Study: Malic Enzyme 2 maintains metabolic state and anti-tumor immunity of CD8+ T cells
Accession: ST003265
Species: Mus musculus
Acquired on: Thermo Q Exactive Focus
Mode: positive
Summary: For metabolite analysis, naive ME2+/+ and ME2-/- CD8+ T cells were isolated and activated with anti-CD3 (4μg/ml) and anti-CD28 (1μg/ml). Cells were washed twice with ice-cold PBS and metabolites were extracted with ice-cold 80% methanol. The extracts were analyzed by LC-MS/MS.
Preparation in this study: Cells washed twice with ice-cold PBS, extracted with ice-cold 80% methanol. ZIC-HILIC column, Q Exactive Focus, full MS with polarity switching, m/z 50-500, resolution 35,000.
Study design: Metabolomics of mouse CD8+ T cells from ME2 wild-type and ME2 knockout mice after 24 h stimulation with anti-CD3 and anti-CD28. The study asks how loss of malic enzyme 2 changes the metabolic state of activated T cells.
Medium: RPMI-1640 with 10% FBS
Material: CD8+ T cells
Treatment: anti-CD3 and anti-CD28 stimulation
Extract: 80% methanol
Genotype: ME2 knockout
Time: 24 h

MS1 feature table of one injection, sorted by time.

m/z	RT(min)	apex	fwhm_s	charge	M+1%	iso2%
363.992	14.03	2.8e5	7	-	-	-
306.013	14.03	2.7e5	5	-	-	-
172.001	14.03	2.7e5	7	-	-	-
170.092	14.03	2.7e5	8	-	-	-
89.043	14.03	2.2e5	7	-	-	-
342.001	14.03	2.2e5	5	-	-	-
253.995	14.03	2.1e5	7	-	-	-
365.960	14.03	2.0e5	5	-	-	-
365.979	14.03	1.7e5	5	-	-	-
190.002	14.03	1.7e5	8	-	-	-
402.932	14.05	1.6e6	7	-	-	-
364.976	14.05	1.5e6	7	-	-	-
232.013	14.05	1.4e6	8	-	-	-
213.018	14.05	1.2e6	8	-	-	-
305.029	14.05	1.1e6	7	-	-	-
342.985	14.05	9.4e5	7	-	-	-
380.941	14.05	5.0e5	7	-	-	-
349.002	14.05	4.3e5	5	-	-	-
379.966	14.05	4.2e5	7	-	-	-
70.029	14.05	3.5e5	9	-	-	-
419.890	14.05	3.3e5	8	-	-	-
403.916	14.05	3.1e5	8	-	-	-
404.930	14.05	3.1e5	7	-	-	-
366.974	14.05	2.7e5	5	-	-	-
424.914	14.05	2.6e5	7	-	-	-
381.934	14.05	2.3e5	8	-	-	-
364.967	14.05	2.1e5	7	-	-	-
163.133	14.05	1.7e5	13	-	-	-
139.123	14.05	1.7e5	19	-	-	-
442.886	14.05	1.5e5	5	-	-	-
419.909	14.05	1.4e5	5	-	-	-
418.906	14.07	1.8e6	8	-	-	-
208.972	14.07	1.1e6	14	-	-	-
269.969	14.07	8.9e5	10	-	-	-
142.035	14.07	7.8e5	33	-	-	-
382.948	14.07	6.4e5	7	-	-	-
440.888	14.07	5.7e5	8	-	-	-
420.904	14.07	4.7e5	8	-	-	-
184.045	14.07	3.9e5	66	-	-	-
215.965	14.07	3.8e5	8	-	-	-
664.117	14.07	3.7e5	10	-	-	-
216.035	14.07	3.4e5	10	-	-	-
310.908	14.07	3.3e5	8	-	-	-
233.937	14.07	2.6e5	10	-	-	-
611.882	14.07	2.5e5	5	-	-	-
649.837	14.07	2.5e5	5	-	-	-
418.897	14.07	2.5e5	8	-	-	-
291.951	14.07	2.1e5	7	-	-	-
210.971	14.07	1.7e5	12	-	-	-
589.900	14.07	1.6e5	5	-	-	-
158.096	14.07	1.6e5	17	-	-	-
458.860	14.07	1.6e5	7	-	-	-
202.969	14.07	1.5e5	13	-	-	-
227.958	14.07	1.4e5	7	-	-	-
253.991	14.07	1.4e5	5	-	-	-
192.930	14.07	1.3e5	6	-	-	-
104.107	14.10	1.9e6	7	-	-	-
231.938	14.10	1.8e6	10	-	-	-
184.073	14.10	5.6e5	6	-	-	-
236.992	14.10	5.0e5	6	-	-	-
356.078	14.10	3.9e5	7	-	-	-
456.862	14.10	3.8e5	8	-	-	-
265.914	14.10	3.5e5	8	-	-	-
250.974	14.10	2.7e5	10	-	-	-
271.931	14.10	2.4e5	8	-	-	-
86.096	14.10	2.2e5	32	-	-	-
89.071	14.10	2.2e5	35	-	-	-
113.107	14.10	1.8e5	19	-	-	-
348.864	14.10	1.7e5	7	-	-	-
363.891	14.10	1.6e5	7	-	-	-
249.940	14.10	1.5e5	7	-	-	-
96.928	14.12	1.7e6	6	-	-	-
287.905	14.12	8.1e5	10	-	-	-
230.922	14.12	5.6e5	6	-	-	-
307.925	14.12	5.2e5	10	-	-	-
369.851	14.12	4.3e5	10	-	-	-
347.860	14.12	2.4e5	7	-	-	-
181.962	14.12	2.2e5	11	-	-	-
403.826	14.12	2.2e5	6	-	-	-
176.023	14.12	2.1e5	18	-	-	-
289.903	14.12	1.9e5	10	-	-	-
159.016	14.12	1.8e5	19	-	-	-
282.840	14.12	1.7e5	10	-	-	-
119.086	14.12	1.7e5	15	-	-	-
347.869	14.12	1.5e5	6	-	-	-
236.945	14.12	1.4e5	12	-	-	-
212.939	14.12	1.2e5	13	-	-	-
303.879	14.14	1.2e6	11	-	-	-
210.941	14.14	7.7e5	23	-	-	-
385.825	14.14	6.0e5	14	-	-	-
441.791	14.14	2.0e5	14	-	-	-
425.817	14.14	1.9e5	6	-	-	-
329.915	14.14	1.3e5	7	-	-	-
177.033	14.17	2.4e6	7	-	-	-
291.975	14.17	1.8e6	7	-	-	-
399.014	14.17	1.6e6	7	1	12	-
101.060	14.17	9.0e5	6	-	-	-
198.053	14.17	7.5e5	6	-	-	-
323.102	14.17	5.2e5	7	-	-	-
355.092	14.17	4.3e5	6	-	-	-
278.956	14.17	4.3e5	31	-	-	-
345.084	14.17	3.8e5	7	-	-	-
376.932	14.17	3.8e5	13	-	-	-
276.001	14.17	3.4e5	6	-	-	-
238.045	14.17	3.4e5	6	-	-	-
383.040	14.17	3.2e5	6	-	-	-
420.996	14.17	3.1e5	6	-	-	-
159.169	14.17	2.8e5	81	-	-	-
288.065	14.17	2.7e5	6	-	-	-
268.878	14.17	2.7e5	6	-	-	-
387.823	14.17	2.4e5	11	-	-	-
438.967	14.17	2.2e5	6	-	-	-
246.928	14.17	2.2e5	7	-	-	-
393.048	14.17	2.1e5	6	-	-	-
141.139	14.17	1.7e5	8	-	-	-
232.922	14.17	1.5e5	7	-	-	-
199.169	14.17	1.5e5	16	-	-	-
138.944	14.17	1.3e5	6	-	-	-
523.737	14.17	1.2e5	7	-	-	-
684.001	14.19	1.7e6	7	-	-	-
436.970	14.19	9.8e5	7	-	-	-
721.957	14.19	7.2e5	7	-	-	-
442.965	14.19	4.3e5	6	-	-	-
129.139	14.19	3.6e5	24	-	-	-
198.089	14.19	3.4e5	7	-	-	-
363.055	14.19	2.9e5	6	-	-	-
186.076	14.19	2.8e5	6	-	-	-
345.889	14.19	2.4e5	14	-	-	-
172.144	14.19	2.1e5	26	-	-	-
135.080	14.19	2.1e5	39	-	-	-
318.118	14.19	1.9e5	8	-	-	-
176.103	14.19	1.8e5	6	-	-	-
248.896	14.22	5.3e5	20	-	-	-
348.070	14.22	5.3e5	8	-	-	-
156.150	14.22	5.0e5	24	-	-	-
257.933	14.22	4.6e5	17	-	-	-
316.818	14.22	3.0e5	12	-	-	-
332.789	14.22	2.7e5	10	-	-	-
578.699	14.22	1.6e5	7	-	-	-
485.781	14.22	1.5e5	10	-	-	-
178.879	14.24	3.4e5	10	-	-	-
278.862	14.24	3.3e5	16	-	-	-
386.026	14.24	2.3e5	8	-	-	-
416.867	14.24	1.5e5	10	-	-	-
350.754	14.26	1.7e6	7	-	-	-
196.868	14.26	1.3e6	7	-	-	-
352.753	14.26	7.1e5	5	-	-	-
334.781	14.26	4.5e5	7	-	-	-
506.773	14.26	2.6e5	5	-	-	-
377.053	14.26	1.5e5	8	-	-	-
176.907	14.26	1.4e5	7	-	-	-
448.873	14.26	1.4e5	8	-	-	-
310.819	14.28	8.6e5	7	-	-	-
270.807	14.28	8.0e5	7	-	-	-
366.786	14.28	7.9e5	5	-	-	-
406.721	14.28	6.6e5	7	-	-	-
296.928	14.28	6.4e5	17	-	-	-
252.835	14.28	6.2e5	7	-	-	-
408.796	14.28	5.7e5	5	-	-	-
448.731	14.28	4.8e5	5	-	-	-
368.784	14.28	3.4e5	5	-	-	-
222.900	14.28	3.0e5	13	-	-	-
312.818	14.28	2.9e5	5	-	-	-
94.928	14.28	2.3e5	9	-	-	-
176.842	14.28	2.3e5	13	-	-	-
179.877	14.28	2.0e5	15	-	-	-
410.794	14.28	2.0e5	5	-	-	-
360.026	14.28	1.8e5	10	-	-	-
474.909	14.28	1.8e5	14	-	-	-
294.852	14.28	1.6e5	5	-	-	-
137.935	14.28	1.5e5	9	-	-	-
317.115	14.30	1.2e6	18	-	-	-
333.898	14.30	1.0e6	8	-	-	-
318.918	14.30	7.8e5	13	-	-	-
414.897	14.30	7.6e5	12	-	-	-
278.951	14.30	5.9e5	17	-	-	-
79.990	14.30	5.7e5	23	-	-	-
314.845	14.30	5.5e5	14	-	-	-
441.189	14.30	4.8e5	21	-	-	-
424.282	14.30	4.5e5	9	-	-	-
476.744	14.30	4.2e5	16	-	-	-
530.846	14.30	4.1e5	6	-	-	-
336.890	14.30	4.0e5	6	-	-	-
390.831	14.30	3.9e5	16	-	-	-
490.883	14.30	3.6e5	10	-	-	-
302.905	14.30	3.0e5	15	-	-	-
434.839	14.30	2.8e5	9	-	-	-
526.773	14.30	2.7e5	9	-	-	-
632.763	14.30	2.7e5	5	-	-	-
666.761	14.30	2.6e5	6	-	-	-
236.921	14.30	2.6e5	12	-	-	-
566.708	14.30	2.6e5	6	-	-	-
139.942	14.30	2.5e5	12	-	-	-
530.818	14.30	2.5e5	10	-	-	-
204.928	14.30	2.2e5	14	-	-	-
358.854	14.30	2.2e5	12	-	-	-
528.743	14.30	2.1e5	5	-	-	-
98.926	14.30	2.1e5	13	-	-	-
291.887	14.30	2.0e5	5	-	-	-
336.863	14.30	1.9e5	12	-	-	-
